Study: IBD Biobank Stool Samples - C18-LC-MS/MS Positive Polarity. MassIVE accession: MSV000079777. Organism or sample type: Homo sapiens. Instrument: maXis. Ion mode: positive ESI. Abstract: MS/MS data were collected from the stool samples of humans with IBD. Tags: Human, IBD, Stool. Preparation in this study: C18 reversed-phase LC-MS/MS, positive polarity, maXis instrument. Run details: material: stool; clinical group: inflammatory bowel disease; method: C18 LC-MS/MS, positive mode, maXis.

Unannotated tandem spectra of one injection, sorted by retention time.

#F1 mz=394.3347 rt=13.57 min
394.3369 Th, 100
189.0038 Th, 25
134.0924 Th, 19
170.9866 Th, 17
301.2234 Th, 17
279.1736 Th, 16
187.9454 Th, 15
116.9822 Th, 14
182.0464 Th, 14
307.1515 Th, 13
239.0239 Th, 13
105.0703 Th, 13
144.9719 Th, 12
173.1545 Th, 12
179.1535 Th, 12
355.2085 Th, 12
106.0608 Th, 11
126.9610 Th, 11

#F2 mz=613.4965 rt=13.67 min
613.4988 Th, 100
303.2215 Th, 15
274.1145 Th, 7
337.0953 Th, 7
229.1190 Th, 7
333.2650 Th, 7
133.0821 Th, 6
249.0116 Th, 6
389.3274 Th, 6
351.1395 Th, 5
378.3148 Th, 5
443.3275 Th, 5
121.0642 Th, 5
289.2353 Th, 5
416.2066 Th, 5
182.8674 Th, 5
238.7590 Th, 5
580.9721 Th, 5

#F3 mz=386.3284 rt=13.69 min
386.3295 Th, 100
384.2649 Th, 16
371.2997 Th, 13
122.0745 Th, 13
93.0702 Th, 12
305.2897 Th, 11
384.4341 Th, 11
167.1415 Th, 10
173.0023 Th, 10
274.2099 Th, 10
175.0029 Th, 9
156.9782 Th, 9
275.2213 Th, 9
344.6773 Th, 9
133.0844 Th, 9
262.0056 Th, 9
243.0442 Th, 8
311.1277 Th, 8

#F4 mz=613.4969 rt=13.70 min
613.4974 Th, 100
333.2620 Th, 32
303.2220 Th, 17
610.7863 Th, 8
170.9924 Th, 7
337.1623 Th, 7
298.2835 Th, 6
320.1645 Th, 6
571.1872 Th, 6
319.2014 Th, 6
326.9937 Th, 6
601.3859 Th, 6
446.2433 Th, 6
481.0772 Th, 6
280.0901 Th, 5
335.1238 Th, 5
262.9266 Th, 5
444.3369 Th, 5

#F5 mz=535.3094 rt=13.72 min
535.3071 Th, 100
336.7920 Th, 32
363.7755 Th, 27
408.7765 Th, 25
318.7833 Th, 23
379.7920 Th, 22
290.7924 Th, 21
361.7836 Th, 19
426.7805 Th, 19
381.7894 Th, 16
215.8089 Th, 16
471.7795 Th, 15
158.9617 Th, 14
397.7757 Th, 14
297.7071 Th, 14
310.7947 Th, 14
187.1445 Th, 13
299.1149 Th, 13

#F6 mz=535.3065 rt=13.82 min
535.3038 Th, 100
381.7881 Th, 27
316.7862 Th, 27
318.7830 Th, 23
363.7867 Th, 19
212.7506 Th, 18
444.7996 Th, 17
426.7805 Th, 16
409.7814 Th, 13
336.7919 Th, 13
252.9191 Th, 13
369.2263 Th, 12
488.8025 Th, 12
533.2268 Th, 12
453.7849 Th, 12
533.3094 Th, 12
301.1937 Th, 12
494.1300 Th, 12

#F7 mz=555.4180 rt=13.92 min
555.4147 Th, 100
552.8510 Th, 9
209.0755 Th, 9
221.1407 Th, 8
507.3348 Th, 8
266.1686 Th, 8
486.4095 Th, 8
472.3182 Th, 8
284.2765 Th, 8
553.3044 Th, 7
317.0698 Th, 7
253.1463 Th, 7
319.7797 Th, 7
357.1797 Th, 7
480.0825 Th, 7
530.3107 Th, 7
287.1896 Th, 6
463.2088 Th, 6

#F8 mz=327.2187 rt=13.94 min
327.2180 Th, 100
215.8815 Th, 30
115.9590 Th, 20
220.8651 Th, 18
261.8907 Th, 17
233.8945 Th, 17
212.8708 Th, 13
217.8786 Th, 13
186.2111 Th, 12
192.8733 Th, 12
243.8749 Th, 11
230.8631 Th, 11
235.8887 Th, 10
325.2031 Th, 9
238.8684 Th, 9
232.8521 Th, 8
144.0534 Th, 8
325.2661 Th, 8

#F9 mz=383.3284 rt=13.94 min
383.3288 Th, 100
187.1169 Th, 66
368.3043 Th, 16
188.1189 Th, 14
186.1079 Th, 8
369.3232 Th, 4
48.0255 Th, 4
213.1350 Th, 4
172.0931 Th, 4
293.2098 Th, 4
199.1186 Th, 4
214.1411 Th, 4
164.1020 Th, 3
227.1448 Th, 3
135.0795 Th, 3
201.1193 Th, 3
212.0317 Th, 3
370.4295 Th, 3

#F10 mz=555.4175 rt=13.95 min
555.4143 Th, 100
552.3412 Th, 18
264.1746 Th, 12
283.2283 Th, 11
181.0784 Th, 11
280.2475 Th, 10
463.2598 Th, 10
179.1311 Th, 9
327.6508 Th, 9
509.2883 Th, 9
206.0912 Th, 9
485.3314 Th, 8
387.1994 Th, 8
419.1422 Th, 8
298.0320 Th, 8
327.1904 Th, 8
303.2229 Th, 7
253.2474 Th, 7

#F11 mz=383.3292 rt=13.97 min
383.3289 Th, 100
187.1161 Th, 95
174.1095 Th, 13
199.1169 Th, 11
188.1201 Th, 11
368.3043 Th, 10
186.1088 Th, 7
200.1190 Th, 5
213.1339 Th, 4
214.1439 Th, 4
369.3123 Th, 3
173.0984 Th, 3
122.9695 Th, 3
215.0495 Th, 3
172.0956 Th, 2
99.0243 Th, 2
62.0596 Th, 2
125.0880 Th, 2

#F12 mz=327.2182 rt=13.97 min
327.2179 Th, 100
215.8814 Th, 23
325.2021 Th, 22
233.8899 Th, 19
263.8828 Th, 18
192.8673 Th, 16
230.8564 Th, 13
235.8879 Th, 13
245.8694 Th, 11
117.9570 Th, 10
220.8599 Th, 10
204.8582 Th, 10
261.8836 Th, 9
243.8747 Th, 8
115.9590 Th, 8
238.8678 Th, 8
98.0948 Th, 7
217.8759 Th, 7

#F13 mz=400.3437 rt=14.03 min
400.3438 Th, 100
247.9284 Th, 13
256.9743 Th, 12
284.2425 Th, 12
115.9631 Th, 12
386.2647 Th, 11
158.9886 Th, 11
244.0700 Th, 11
131.9763 Th, 11
156.1293 Th, 11
331.1678 Th, 10
184.0504 Th, 10
118.0881 Th, 10
129.0629 Th, 10
186.9806 Th, 10
149.1262 Th, 9
227.9551 Th, 9
285.0306 Th, 9

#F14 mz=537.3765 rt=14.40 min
537.3751 Th, 100
535.3052 Th, 54
471.7835 Th, 21
337.7946 Th, 21
264.2562 Th, 18
336.7928 Th, 18
408.7812 Th, 16
264.3001 Th, 15
318.7879 Th, 15
381.7799 Th, 14
318.8199 Th, 14
309.8022 Th, 14
427.7997 Th, 13
534.8230 Th, 13
489.7834 Th, 12
237.8710 Th, 12
535.4897 Th, 12
209.0347 Th, 11

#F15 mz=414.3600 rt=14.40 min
414.3593 Th, 100
411.4573 Th, 24
155.0828 Th, 12
371.2786 Th, 12
343.2120 Th, 10
376.1047 Th, 10
342.7151 Th, 10
116.0470 Th, 10
156.0224 Th, 9
167.9820 Th, 9
399.3290 Th, 9
142.9934 Th, 9
311.9681 Th, 9
149.1261 Th, 8
371.1177 Th, 8
190.8956 Th, 8
346.2234 Th, 8
176.8871 Th, 8

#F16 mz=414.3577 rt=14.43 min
414.3590 Th, 100
411.4653 Th, 13
117.0556 Th, 11
280.1884 Th, 11
245.9521 Th, 10
369.1979 Th, 10
167.0327 Th, 10
373.1077 Th, 10
327.2183 Th, 9
170.9915 Th, 9
175.0677 Th, 9
197.0579 Th, 9
124.0828 Th, 9
177.1145 Th, 9
384.0798 Th, 9
196.0630 Th, 9
301.1312 Th, 8
325.2045 Th, 8

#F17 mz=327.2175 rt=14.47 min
327.2175 Th, 100
261.8869 Th, 24
235.8877 Th, 21
192.8631 Th, 21
214.8743 Th, 17
233.8949 Th, 16
210.8744 Th, 13
194.8616 Th, 13
117.9531 Th, 12
245.8658 Th, 12
217.9240 Th, 11
115.9583 Th, 11
212.8753 Th, 10
217.8808 Th, 10
230.8528 Th, 10
222.8546 Th, 9
234.8517 Th, 9
256.8795 Th, 9

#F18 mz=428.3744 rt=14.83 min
428.3730 Th, 100
130.9944 Th, 19
178.9772 Th, 16
148.9544 Th, 15
127.0726 Th, 11
243.1773 Th, 11
168.9993 Th, 10
176.9852 Th, 10
148.0316 Th, 10
152.1126 Th, 10
187.0101 Th, 10
374.2545 Th, 9
413.3523 Th, 9
181.1858 Th, 9
188.1164 Th, 8
155.0092 Th, 8
291.1516 Th, 8
50.9449 Th, 8

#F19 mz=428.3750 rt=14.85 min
428.3749 Th, 100
186.9162 Th, 9
170.9940 Th, 9
323.2377 Th, 9
178.0983 Th, 9
195.0689 Th, 9
231.1604 Th, 8
211.1534 Th, 8
107.0865 Th, 8
181.9708 Th, 8
426.2790 Th, 8
231.0728 Th, 7
186.0964 Th, 7
264.0559 Th, 7
134.9552 Th, 7
213.0988 Th, 7
387.2202 Th, 7
98.9712 Th, 7

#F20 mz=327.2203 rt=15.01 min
327.2212 Th, 100
233.8942 Th, 25
115.9630 Th, 16
220.8626 Th, 15
217.8761 Th, 14
261.8899 Th, 14
243.8758 Th, 13
245.8734 Th, 11
222.8585 Th, 10
215.8877 Th, 10
228.8971 Th, 10
230.8537 Th, 10
236.8810 Th, 9
194.8615 Th, 9
174.8552 Th, 9
211.8770 Th, 8
260.9043 Th, 8
130.1592 Th, 7

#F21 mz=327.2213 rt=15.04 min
327.2208 Th, 100
238.8712 Th, 20
215.8829 Th, 17
115.9624 Th, 17
240.8671 Th, 16
325.2042 Th, 16
216.8848 Th, 16
243.8766 Th, 14
245.8707 Th, 13
233.8938 Th, 13
192.8670 Th, 12
263.8829 Th, 12
228.8856 Th, 11
220.8624 Th, 11
116.9682 Th, 10
230.8645 Th, 10
202.8641 Th, 10
159.1155 Th, 9

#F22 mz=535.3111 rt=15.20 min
535.3104 Th, 100
318.7905 Th, 26
426.7857 Th, 19
319.7967 Th, 18
158.9610 Th, 18
533.3193 Th, 15
106.0632 Th, 14
184.8857 Th, 12
245.8676 Th, 12
303.1490 Th, 12
339.9024 Th, 11
145.0130 Th, 11
116.0526 Th, 11
258.9660 Th, 11
471.7955 Th, 11
532.5286 Th, 11
141.0526 Th, 10
168.0380 Th, 10

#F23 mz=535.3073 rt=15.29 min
535.3069 Th, 100
363.7832 Th, 26
158.9605 Th, 25
318.7846 Th, 21
336.7932 Th, 17
319.7849 Th, 15
299.9601 Th, 15
170.0930 Th, 13
325.2088 Th, 13
233.0974 Th, 13
275.2697 Th, 12
248.7188 Th, 12
233.0701 Th, 12
381.7888 Th, 12
408.7778 Th, 12
453.7777 Th, 12
242.0710 Th, 12
125.1273 Th, 11

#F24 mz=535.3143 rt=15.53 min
535.3156 Th, 100
301.2021 Th, 27
327.2135 Th, 16
161.9802 Th, 15
268.9460 Th, 15
532.5044 Th, 13
428.8614 Th, 12
313.0032 Th, 12
298.8162 Th, 11
383.3195 Th, 11
289.7834 Th, 11
299.0293 Th, 11
342.8315 Th, 11
334.8079 Th, 11
155.0361 Th, 10
409.1776 Th, 10
299.3353 Th, 10
424.8209 Th, 10

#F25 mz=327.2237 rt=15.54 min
327.2233 Th, 100
325.2096 Th, 29
238.8771 Th, 25
215.8808 Th, 23
126.9658 Th, 22
243.8828 Th, 22
233.8969 Th, 20
210.8758 Th, 19
202.8656 Th, 18
261.8897 Th, 18
115.9599 Th, 18
217.8837 Th, 16
235.8932 Th, 14
158.9613 Th, 13
251.9015 Th, 13
203.8844 Th, 12
220.8664 Th, 12
236.8960 Th, 11

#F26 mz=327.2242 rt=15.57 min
327.2243 Th, 100
325.2083 Th, 43
238.8764 Th, 43
233.8956 Th, 42
222.8600 Th, 32
215.8868 Th, 32
220.8644 Th, 31
192.8721 Th, 26
235.8924 Th, 25
116.9705 Th, 24
158.9648 Th, 20
217.8848 Th, 19
115.9606 Th, 18
261.8899 Th, 17
191.0312 Th, 17
230.8842 Th, 16
126.9669 Th, 15
216.8863 Th, 15

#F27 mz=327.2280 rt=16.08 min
327.2281 Th, 100
238.8781 Th, 16
243.8821 Th, 15
233.9008 Th, 13
215.8846 Th, 9
219.8779 Th, 9
325.2106 Th, 8
118.9704 Th, 8
194.8660 Th, 8
210.8803 Th, 8
204.8652 Th, 7
221.8850 Th, 7
230.8664 Th, 7
199.0223 Th, 6
233.8672 Th, 6
117.9773 Th, 6
220.8730 Th, 6
263.8948 Th, 6

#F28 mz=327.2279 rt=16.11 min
327.2299 Th, 100
325.2105 Th, 16
158.9636 Th, 14
238.8810 Th, 13
210.8814 Th, 13
235.8927 Th, 11
218.8948 Th, 10
215.8893 Th, 10
261.8896 Th, 10
192.8716 Th, 9
140.1200 Th, 8
251.9095 Th, 8
161.9726 Th, 7
249.2287 Th, 7
318.2450 Th, 7
243.8813 Th, 7
115.9620 Th, 7
222.8697 Th, 7

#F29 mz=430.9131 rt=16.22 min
158.9648 Th, 100
226.9499 Th, 40
182.8938 Th, 15
90.9743 Th, 12
51.0132 Th, 9
256.2667 Th, 9
164.9182 Th, 8
184.8916 Th, 8
107.0630 Th, 8
395.3591 Th, 8
146.1557 Th, 8
186.9924 Th, 8
227.9509 Th, 8
301.2039 Th, 8
428.9883 Th, 8
268.0556 Th, 8
149.1337 Th, 7
227.0042 Th, 7

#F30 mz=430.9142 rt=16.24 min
158.9639 Th, 100
184.8885 Th, 29
226.9508 Th, 26
182.8984 Th, 20
289.1561 Th, 13
376.8816 Th, 11
247.1656 Th, 11
102.1053 Th, 10
227.9584 Th, 10
171.0054 Th, 10
215.1676 Th, 10
297.1230 Th, 9
121.0656 Th, 9
178.1832 Th, 9
262.0907 Th, 9
281.1908 Th, 9
159.9680 Th, 8
372.0888 Th, 8

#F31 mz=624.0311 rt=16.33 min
622.0291 Th, 100
540.0049 Th, 11
477.9888 Th, 6
558.0151 Th, 6
475.9937 Th, 4
393.9700 Th, 3
455.9879 Th, 3
624.0353 Th, 3
415.9718 Th, 2

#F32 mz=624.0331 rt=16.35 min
622.0295 Th, 100
540.0057 Th, 14
477.9897 Th, 6
558.0160 Th, 5
393.9711 Th, 5
475.9911 Th, 4
541.0055 Th, 3
455.9859 Th, 2
331.9537 Th, 2
415.9717 Th, 2

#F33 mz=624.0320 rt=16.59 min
622.0290 Th, 100
540.0051 Th, 12
477.9884 Th, 5
558.0143 Th, 5
393.9696 Th, 4
475.9919 Th, 3
455.9856 Th, 3
331.9532 Th, 2
415.9709 Th, 2
413.9764 Th, 2

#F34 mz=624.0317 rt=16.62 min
622.0289 Th, 100
540.0048 Th, 12
477.9873 Th, 4
558.0150 Th, 4
393.9698 Th, 3
475.9919 Th, 3
455.9867 Th, 2

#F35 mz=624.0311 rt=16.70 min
622.0287 Th, 100
540.0045 Th, 11
477.9884 Th, 5
558.0141 Th, 4
393.9697 Th, 3
475.9933 Th, 3
455.9862 Th, 3
624.0312 Th, 2

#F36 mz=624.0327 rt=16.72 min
622.0287 Th, 100
540.0048 Th, 12
477.9874 Th, 5
558.0153 Th, 4
393.9695 Th, 3
455.9857 Th, 3
475.9920 Th, 3
413.9750 Th, 2
624.0321 Th, 2

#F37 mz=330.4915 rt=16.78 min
190.8717 Th, 100
208.8816 Th, 70
226.8934 Th, 54
172.8617 Th, 50
246.8610 Th, 23
200.8650 Th, 22
264.8712 Th, 21
202.8722 Th, 19
254.8885 Th, 18
128.8691 Th, 18
282.8800 Th, 18
201.8634 Th, 15
218.8662 Th, 13
189.8729 Th, 12
220.8906 Th, 12
197.8918 Th, 11
209.8820 Th, 10
180.8887 Th, 10

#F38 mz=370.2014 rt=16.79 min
247.9341 Th, 100
297.9872 Th, 97
120.9789 Th, 84
100.9722 Th, 71
209.8643 Th, 60
289.9806 Th, 60
174.8972 Th, 56
270.9782 Th, 54
353.9581 Th, 53
250.9323 Th, 53
329.1731 Th, 53
333.9536 Th, 52
355.9562 Th, 52
288.9857 Th, 49
309.1546 Th, 46
311.9456 Th, 46
192.9037 Th, 45
252.9314 Th, 45

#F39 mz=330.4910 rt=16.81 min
190.8711 Th, 100
172.8612 Th, 76
226.8919 Th, 76
200.8671 Th, 60
264.8726 Th, 53
208.8826 Th, 51
218.8650 Th, 46
246.8638 Th, 45
202.8711 Th, 36
236.8755 Th, 24
227.8952 Th, 22
282.8809 Th, 21
254.8877 Th, 19
162.8776 Th, 18
269.9680 Th, 17
198.8934 Th, 17
174.8984 Th, 16
173.8612 Th, 16

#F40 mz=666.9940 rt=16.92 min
622.0267 Th, 100
623.0266 Th, 26
540.0067 Th, 13
391.9662 Th, 5
331.9564 Th, 5
621.2321 Th, 5
474.9321 Th, 5
252.9293 Th, 4
487.9874 Th, 4
355.9816 Th, 4
393.9699 Th, 4
489.1809 Th, 4
402.0178 Th, 4
515.6169 Th, 4
624.0303 Th, 3
146.8193 Th, 3
133.9700 Th, 3
291.9674 Th, 3

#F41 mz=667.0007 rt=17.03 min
622.0275 Th, 100
540.0043 Th, 16
623.0289 Th, 14
477.9825 Th, 5
602.0400 Th, 4
393.9734 Th, 4
402.8283 Th, 4
552.7612 Th, 4
191.9611 Th, 4
582.0179 Th, 4
392.0381 Th, 4
541.0303 Th, 4
331.9602 Th, 4
622.1258 Th, 3
488.1145 Th, 3
383.2989 Th, 3
125.9920 Th, 3
332.9612 Th, 3
